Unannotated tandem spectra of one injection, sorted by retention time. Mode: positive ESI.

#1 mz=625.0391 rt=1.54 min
strong (>30%): 622.0293
medium (5-30%): 540.0058 623.0316
weak (<5%): 477.9884 558.0165

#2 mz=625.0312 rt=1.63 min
strong (>30%): 622.0286
medium (5-30%): 540.0067 623.0320
weak (<5%): 477.9895 558.0168

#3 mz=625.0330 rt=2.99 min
strong (>30%): 622.0290
medium (5-30%): 540.0054 623.0323
weak (<5%): 477.9877 558.0174

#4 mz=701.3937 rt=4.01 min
strong (>30%): 701.3938
medium (5-30%): 602.0216 644.0153

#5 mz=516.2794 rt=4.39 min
strong (>30%): 516.2834
medium (5-30%): 513.7864
weak (<5%): 89.0609

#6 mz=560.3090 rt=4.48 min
strong (>30%): 560.3099
medium (5-30%): 557.2982

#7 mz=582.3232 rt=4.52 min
strong (>30%): 582.3229
weak (<5%): 579.3233

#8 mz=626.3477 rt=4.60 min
strong (>30%): 623.0311
medium (5-30%): 478.9933 541.0082 622.0272 624.0350 626.3495
weak (<5%): 394.9749 542.0105 559.0208

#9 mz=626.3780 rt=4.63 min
strong (>30%): 623.0309
medium (5-30%): 541.0109 624.0343
weak (<5%): 478.9929 559.0176 622.0300

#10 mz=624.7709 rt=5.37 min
strong (>30%): 622.0289
medium (5-30%): 540.0055 623.0315
weak (<5%): 477.9886 558.0159

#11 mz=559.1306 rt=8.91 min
strong (>30%): 559.1304
medium (5-30%): 559.4144
weak (<5%): 559.5222

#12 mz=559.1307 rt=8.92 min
strong (>30%): 559.1319
weak (<5%): 559.4184

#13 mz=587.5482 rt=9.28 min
strong (>30%): 587.5487
weak (<5%): 195.9698

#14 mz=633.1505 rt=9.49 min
strong (>30%): 633.1503
weak (<5%): 329.2350

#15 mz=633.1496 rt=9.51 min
strong (>30%): 633.1489

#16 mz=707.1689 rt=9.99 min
strong (>30%): 707.1687
weak (<5%): 317.8734

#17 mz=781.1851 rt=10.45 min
strong (>30%): 781.1887

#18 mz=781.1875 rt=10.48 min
strong (>30%): 781.1870
weak (<5%): 317.8766

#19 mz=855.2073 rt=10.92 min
strong (>30%): 855.2058
weak (<5%): 226.9488

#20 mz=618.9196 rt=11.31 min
strong (>30%): 477.9882 540.0061
medium (5-30%): 152.9649 216.9223 269.9381 295.8826 317.8681 368.9480 415.9716 455.9941 475.9949 558.0238 615.5823

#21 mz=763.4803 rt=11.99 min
strong (>30%): 559.5188 560.5195
medium (5-30%): 90.9775 158.9642 226.9486 295.8945 317.8830
weak (<5%): 561.5163

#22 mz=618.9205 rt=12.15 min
strong (>30%): 413.9724 475.9939 477.9905 540.0082 558.0161 615.5838 616.5851
medium (5-30%): 195.9721 368.9541 386.9593 408.9417 455.9900

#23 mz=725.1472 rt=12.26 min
strong (>30%): 725.1450
medium (5-30%): 295.8900 368.9526 709.4895 709.8223 710.1484 710.4899
weak (<5%): 393.9286 685.4382

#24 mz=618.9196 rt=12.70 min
strong (>30%): 393.9730 477.9858 540.0078
medium (5-30%): 195.9673 289.9453 368.9584 415.9724 455.9945 558.0062 615.5722 616.5853

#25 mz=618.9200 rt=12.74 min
strong (>30%): 237.9797 263.9585 475.9941 477.9912 540.0042 558.0146 615.5807
medium (5-30%): 368.9544 616.5850

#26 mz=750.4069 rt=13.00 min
strong (>30%): 709.3827 710.3860 711.3821
medium (5-30%): 295.8963 712.3825
weak (<5%): 195.9687 226.9552 436.9377 713.3806

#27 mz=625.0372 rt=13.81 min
strong (>30%): 622.0287
medium (5-30%): 540.0056 623.0325
weak (<5%): 477.9886 558.0174

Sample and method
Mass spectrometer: maXis
Method: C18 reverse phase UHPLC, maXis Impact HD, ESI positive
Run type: blank
Study: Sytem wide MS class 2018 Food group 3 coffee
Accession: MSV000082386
